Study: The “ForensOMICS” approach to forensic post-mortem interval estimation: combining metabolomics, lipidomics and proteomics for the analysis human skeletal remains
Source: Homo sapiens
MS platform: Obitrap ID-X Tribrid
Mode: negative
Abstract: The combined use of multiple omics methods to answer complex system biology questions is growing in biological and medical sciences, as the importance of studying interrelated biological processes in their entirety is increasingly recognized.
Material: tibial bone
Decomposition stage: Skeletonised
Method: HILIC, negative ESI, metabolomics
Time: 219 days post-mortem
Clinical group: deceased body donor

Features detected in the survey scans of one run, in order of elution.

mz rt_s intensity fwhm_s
724.643 589 5.4e4 5
726.556 589 4.0e4 3
359.261 589 3.0e4 17
992.654 589 2.9e4 4
760.524 589 6.1e4 89
767.573 589 3.4e4 24
644.573 589 3.1e4 7
903.598 589 3.0e4 5
654.601 590 6.5e4 6
688.599 591 1.4e5 4
828.588 591 5.9e4 7
658.620 591 4.3e4 13
712.600 591 4.0e4 4
723.629 591 3.7e4 3
731.627 591 1.3e5 2
861.701 591 6.6e4 5
786.627 591 5.2e4 5
726.538 591 4.3e4 4
758.594 591 4.2e4 6
700.595 591 4.0e4 10
750.575 591 3.4e4 5
1076.806 591 3.1e4 5
1061.828 591 3.0e4 3
677.479 591 2.9e4 5
751.578 591 2.7e4 4
946.650 592 3.2e4 33
728.538 592 5.3e4 8
646.610 592 5.3e4 6
533.503 592 3.5e4 6
804.591 592 3.2e4 8
708.610 593 8.7e4 6
874.701 593 5.1e4 10
813.612 593 3.6e4 6
762.559 594 7.1e4 5
926.581 594 5.8e4 5
741.613 594 4.6e4 3
894.704 594 4.2e4 6
812.601 594 3.9e4 6
728.387 594 3.0e4 8
1044.823 594 2.8e4 3
780.574 594 1.5e5 5
858.594 594 1.5e5 5
755.460 594 1.4e5 74
686.587 594 1.2e5 7
932.601 594 1.1e5 5
854.583 594 9.5e4 5
569.434 594 9.3e4 4
822.647 594 9.2e4 5
730.612 594 6.2e4 5
922.572 594 4.7e4 4
846.623 594 4.1e4 6
855.646 594 3.9e4 4
498.913 594 3.8e4 89
583.213 594 3.2e4 12
836.660 594 3.2e4 6
776.567 594 3.1e4 3
713.602 594 2.9e4 9
725.605 594 2.8e4 11
794.614 595 8.3e4 6
699.589 595 6.4e4 5
705.612 595 5.6e4 4
1089.760 595 5.5e4 4
994.568 595 4.6e4 5
1000.586 595 4.5e4 3
620.593 595 3.7e4 4
787.553 595 3.6e4 6
976.815 595 3.3e4 5
700.522 595 2.8e4 4
723.111 595 3.2e4 6
768.383 596 3.0e4 6
873.702 596 7.1e4 5
620.604 596 3.1e4 9
876.665 596 3.0e4 5
379.920 596 2.8e4 17
788.651 597 7.9e4 5
555.439 597 7.0e4 5
492.896 597 3.1e4 52
1087.748 597 2.8e4 16
798.680 597 1.6e5 4
593.585 597 3.9e4 6
1037.775 597 3.1e4 7
752.673 597 2.9e4 3
1089.789 598 3.4e4 6
377.242 598 3.3e4 8
669.481 598 3.2e4 7
612.298 598 2.8e4 17
634.820 599 2.8e4 2
726.658 599 1.1e5 5
594.519 599 6.7e4 5
531.523 599 5.6e4 4
908.640 599 3.9e4 4
567.500 600 1.3e5 5
1090.817 600 6.2e4 5
858.700 600 3.8e4 4
645.522 600 3.2e4 12
646.620 600 3.2e4 13
1011.758 600 1.3e5 6
840.651 600 1.0e5 5
789.654 600 7.6e4 7
605.560 601 5.4e4 5
740.617 601 4.3e4 4
840.469 601 3.5e4 8
645.617 601 4.8e4 16
595.526 601 3.4e4 4
981.674 601 3.2e4 7
1013.761 602 3.1e4 9
619.601 603 7.0e4 14
686.604 603 5.7e4 6
722.627 603 5.6e4 4
608.319 603 3.3e4 25
607.324 603 3.1e4 46
713.621 605 8.5e4 3
868.740 605 8.0e4 8
870.700 605 7.1e4 5
683.504 605 4.8e4 37
768.668 605 4.2e4 4
720.569 605 3.0e4 34
738.659 605 1.6e5 5
758.462 606 2.9e4 11
869.743 606 4.6e4 10
882.727 606 3.8e4 3
726.617 607 8.5e4 5
885.705 607 7.7e4 5
736.643 607 9.2e4 5
723.624 607 7.0e4 5
770.601 607 3.2e4 4
826.621 608 1.5e5 5
529.508 608 7.7e4 5
774.621 608 4.8e4 6
931.614 608 4.7e4 28
555.476 608 4.2e4 5
666.637 608 4.2e4 3
798.424 608 3.8e4 20
820.608 608 2.8e4 3
748.563 608 2.7e4 6
751.654 609 7.8e4 4
1033.788 609 5.7e4 7
848.617 609 5.3e4 4
688.599 609 2.9e4 5
671.629 609 2.7e4 14
856.631 610 3.7e4 5
697.646 610 3.7e4 7
754.653 610 1.2e5 4
810.640 610 1.1e5 5
744.625 610 7.0e4 5
1034.792 610 3.8e4 6
778.615 611 1.0e5 4
727.619 611 9.7e4 6
759.643 611 6.8e4 4
664.622 611 6.0e4 5
824.613 611 5.5e4 12
857.555 611 2.9e4 12
794.595 611 1.1e5 5
728.620 611 1.1e5 5
861.694 611 4.3e4 4
714.538 611 2.8e4 4
981.675 611 2.8e4 7
887.719 611 2.8e4 4
748.604 612 1.3e5 5
719.628 612 3.8e4 4
906.700 612 3.2e4 7
684.604 613 1.4e5 7
870.727 613 3.2e4 4
812.695 613 3.9e4 4
802.666 613 2.8e4 5
900.710 613 2.8e4 5
685.607 614 1.1e5 7
973.662 614 6.0e4 70
772.644 614 3.8e4 5
946.612 614 3.1e4 18
882.756 614 4.8e4 9
776.651 614 2.9e4 5
930.612 615 5.1e4 32
377.299 616 3.1e4 45
570.836 616 2.8e4 46
386.860 616 2.8e4 32
722.405 616 2.8e4 33
879.552 617 4.4e4 42
786.677 618 4.1e4 8
1147.804 618 3.7e4 8
796.700 618 3.5e4 5
902.574 618 4.5e4 13
377.242 618 2.8e4 6
782.685 619 4.5e4 6
1130.852 619 2.9e4 5
772.653 619 3.8e4 6
922.592 619 2.9e4 31
915.605 619 2.8e4 76
890.732 621 4.4e4 5
925.702 621 4.5e4 4
708.648 621 4.4e4 7
527.287 621 3.3e4 68
935.730 622 6.5e4 6
709.651 622 3.3e4 5
505.497 622 7.5e4 5
757.460 622 4.8e4 32
870.726 622 3.1e4 5
685.647 623 1.1e5 10
673.608 623 3.9e4 5
702.807 623 3.4e4 11
707.596 623 2.8e4 8
712.643 624 1.4e5 3
682.633 624 1.4e5 6
607.601 624 8.8e4 6
719.566 624 5.8e4 38
936.725 624 5.3e4 7
737.639 624 4.9e4 7
921.595 624 4.5e4 33
861.696 624 3.9e4 5
717.566 624 3.3e4 42
884.600 624 3.3e4 100
882.676 624 3.2e4 4
743.649 624 2.8e4 6
845.699 624 1.5e5 5
702.613 624 1.2e5 5
716.629 624 1.1e5 4
868.591 624 3.4e4 32
731.596 625 6.1e4 5
824.657 626 1.1e5 5
714.615 626 9.0e4 5
773.659 626 8.7e4 5
710.661 626 5.6e4 4
806.718 626 4.6e4 5
839.614 626 2.9e4 9
869.715 626 2.7e4 3
724.643 626 1.5e5 4
788.640 626 7.6e4 5
668.609 627 6.9e4 6
760.611 627 6.0e4 5
892.642 627 3.0e4 4
747.597 627 2.9e4 43
479.481 627 9.2e4 4
728.554 627 5.8e4 4
709.611 627 3.8e4 5
648.630 627 3.6e4 7
752.590 627 3.3e4 5
525.487 627 3.1e4 4
733.644 628 9.5e4 5
797.505 628 7.1e4 60
707.609 628 3.3e4 4
753.599 628 3.1e4 10
826.711 628 2.7e4 8
730.551 629 7.1e4 5
859.720 629 7.3e4 5
551.505 630 5.9e4 5
672.604 631 8.5e4 5
1161.818 631 5.4e4 5
564.818 631 2.7e4 28
800.690 631 4.9e4 10
884.742 632 1.1e5 4
810.715 633 6.3e4 10
583.470 633 5.2e4 5
674.651 634 3.0e4 9
963.633 634 3.0e4 33
722.664 634 7.6e4 5
595.531 634 7.4e4 5
707.595 634 3.7e4 9
878.553 635 8.9e4 63
823.539 635 7.1e4 65
673.648 636 6.4e4 9
822.716 636 5.4e4 5
1127.814 636 2.8e4 7
840.726 637 1.0e5 5
830.698 637 7.8e4 5
859.663 637 5.3e4 5
766.690 637 5.2e4 6
849.631 637 3.1e4 10
812.687 637 2.8e4 7
920.597 637 7.9e4 106
647.632 637 4.8e4 12
764.636 639 5.9e4 3
810.625 639 4.8e4 5
756.545 639 1.3e5 72
713.638 639 1.2e5 5
798.507 639 4.7e4 65
962.631 639 4.5e4 55
794.617 639 4.3e4 5
813.510 639 3.4e4 15
697.577 639 2.8e4 4
912.602 640 1.3e5 116
866.741 640 1.1e5 5
898.757 640 8.7e4 5
934.733 640 8.6e4 4
856.712 640 8.4e4 4
972.659 640 7.5e4 102
1002.821 640 3.7e4 7
964.631 640 3.1e4 38
735.661 640 2.9e4 4
770.684 640 7.7e4 5
760.656 640 5.8e4 5
580.864 640 2.9e4 31
814.703 641 3.5e4 12
728.630 641 5.5e4 5
845.699 642 8.2e4 5
738.659 643 6.9e4 5
824.731 643 6.7e4 10
914.602 643 5.5e4 38
756.649 643 3.7e4 5
725.639 643 5.6e4 6
776.635 643 3.1e4 5
1175.835 644 4.0e4 6
757.544 645 4.7e4 61
834.563 645 3.2e4 18
974.662 646 3.6e4 52
799.501 646 3.0e4 15
713.639 647 5.8e4 5
800.687 647 3.7e4 8
764.638 647 3.2e4 4
764.453 647 2.7e4 20
810.716 647 5.8e4 6
883.597 647 4.5e4 53
825.735 647 3.9e4 9
846.633 647 3.7e4 31
1003.653 647 2.8e4 25
421.278 648 3.0e4 24
836.731 649 1.5e5 5
829.700 649 4.4e4 6
826.702 650 1.2e5 5
710.627 650 5.6e4 5
782.571 650 3.4e4 51
925.701 651 2.8e4 19
736.679 651 2.8e4 5
827.693 651 9.6e4 8
935.732 651 5.6e4 5
856.560 651 4.8e4 48
824.541 651 4.6e4 51
832.563 652 1.6e5 75
877.551 652 1.0e5 69
919.597 652 9.8e4 60
913.603 652 9.4e4 81
849.669 652 5.1e4 6
721.611 652 4.5e4 8
993.634 652 3.1e4 5
865.747 652 2.9e4 4
778.592 652 2.9e4 52
1016.836 652 6.1e4 5
714.682 652 4.2e4 9
845.756 652 3.2e4 9
819.741 653 4.8e4 5
729.635 654 3.7e4 7
754.689 654 6.3e4 4
700.635 654 4.1e4 4
744.661 654 2.7e4 5
955.648 655 1.4e5 120
784.700 655 1.1e5 5
833.562 655 7.8e4 62
713.679 655 7.8e4 10
710.664 655 6.2e4 6
951.725 655 4.9e4 6
684.573 655 4.4e4 6
774.672 655 7.8e4 5
854.740 655 3.5e4 11
839.750 655 2.7e4 4
680.654 656 3.9e4 5
801.658 657 1.3e5 6
635.632 657 5.4e4 6
777.589 657 4.0e4 67
908.640 657 3.7e4 39
933.573 657 3.5e4 15
712.635 658 1.3e5 5
739.655 658 3.1e4 9
1002.651 658 2.9e4 49
865.586 659 1.4e5 111
956.647 659 9.3e4 119
838.746 659 4.4e4 10
731.595 661 8.3e4 5
814.703 661 8.1e4 5
824.732 661 1.1e5 5
850.746 663 4.3e4 4
589.565 664 1.4e5 5
579.535 664 5.1e4 6
792.607 664 7.5e4 109
794.722 665 5.9e4 4
840.717 665 3.1e4 7
946.609 665 2.8e4 13
545.528 665 1.6e5 5
815.674 666 1.2e5 5
750.695 666 4.2e4 5
611.502 666 4.2e4 6
591.533 666 3.6e4 6
785.696 666 2.8e4 8
701.679 666 5.3e4 7
633.591 666 5.2e4 5
896.581 666 4.2e4 24
507.512 666 3.2e4 5
714.650 668 4.3e4 6
768.705 668 9.1e4 6
758.676 668 5.6e4 5
793.607 668 3.2e4 86
675.663 668 2.8e4 12
724.680 669 7.7e4 5
855.701 671 3.0e4 5
1105.867 671 2.9e4 11
866.589 672 1.1e5 107
759.613 672 4.7e4 39
791.605 672 1.2e5 112
1044.698 672 5.9e4 76
845.633 673 6.3e4 81
957.646 673 4.4e4 90
533.528 673 5.0e4 19
